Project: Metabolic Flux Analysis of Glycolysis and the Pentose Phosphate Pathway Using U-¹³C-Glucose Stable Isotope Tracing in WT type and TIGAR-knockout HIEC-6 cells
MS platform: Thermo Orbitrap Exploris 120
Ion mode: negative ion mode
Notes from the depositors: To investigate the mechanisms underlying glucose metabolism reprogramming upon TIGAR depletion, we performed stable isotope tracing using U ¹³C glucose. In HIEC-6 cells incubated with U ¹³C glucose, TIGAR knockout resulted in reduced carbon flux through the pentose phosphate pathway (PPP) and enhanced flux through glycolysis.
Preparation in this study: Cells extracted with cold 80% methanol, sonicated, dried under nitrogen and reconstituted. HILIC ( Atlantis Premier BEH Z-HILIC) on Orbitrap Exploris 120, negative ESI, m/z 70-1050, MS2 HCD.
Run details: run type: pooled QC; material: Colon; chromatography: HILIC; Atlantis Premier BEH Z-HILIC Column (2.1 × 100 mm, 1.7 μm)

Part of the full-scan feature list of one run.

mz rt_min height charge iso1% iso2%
545.021 5.80 2.7e4 - - -
665.941 5.80 2.7e4 - - -
700.874 5.80 2.5e4 - - -
698.866 5.80 2.4e4 - - -
466.998 5.80 2.3e4 - - -
798.065 5.81 1.7e5 - - -
438.913 5.81 1.0e5 1 19 -
448.004 5.81 6.4e4 - - -
502.919 5.81 6.1e4 - - -
399.046 5.81 5.0e4 - - -
422.954 5.81 3.4e4 - - -
741.928 5.81 3.0e4 - - -
579.918 5.81 2.7e4 - - -
755.074 5.81 1.4e5 1 22 -
645.900 5.81 1.2e5 - - -
525.942 5.81 8.9e4 - - -
420.903 5.81 6.9e4 - - -
765.858 5.81 6.9e4 - - -
542.962 5.81 4.9e4 - - -
800.794 5.81 4.4e4 - - -
799.796 5.81 4.2e4 - - -
461.901 5.81 4.2e4 - - -
777.813 5.81 3.8e4 - - -
791.952 5.81 3.6e4 - - -
541.962 5.81 3.6e4 - - -
450.791 5.81 2.9e4 - - -
863.833 5.81 2.8e4 - - -
898.770 5.81 2.7e4 - - -
482.939 5.81 2.3e4 - - -
547.923 5.82 1.7e5 - - -
639.000 5.82 1.7e5 - - -
541.023 5.82 1.6e5 - - -
427.964 5.82 1.2e5 - - -
660.982 5.82 1.1e5 - - -
758.958 5.82 1.0e5 - - -
582.858 5.82 1.0e5 1 34 -
449.946 5.82 9.0e4 - - -
443.046 5.82 8.7e4 - - -
405.982 5.82 8.3e4 - - -
667.882 5.82 7.8e4 - - -
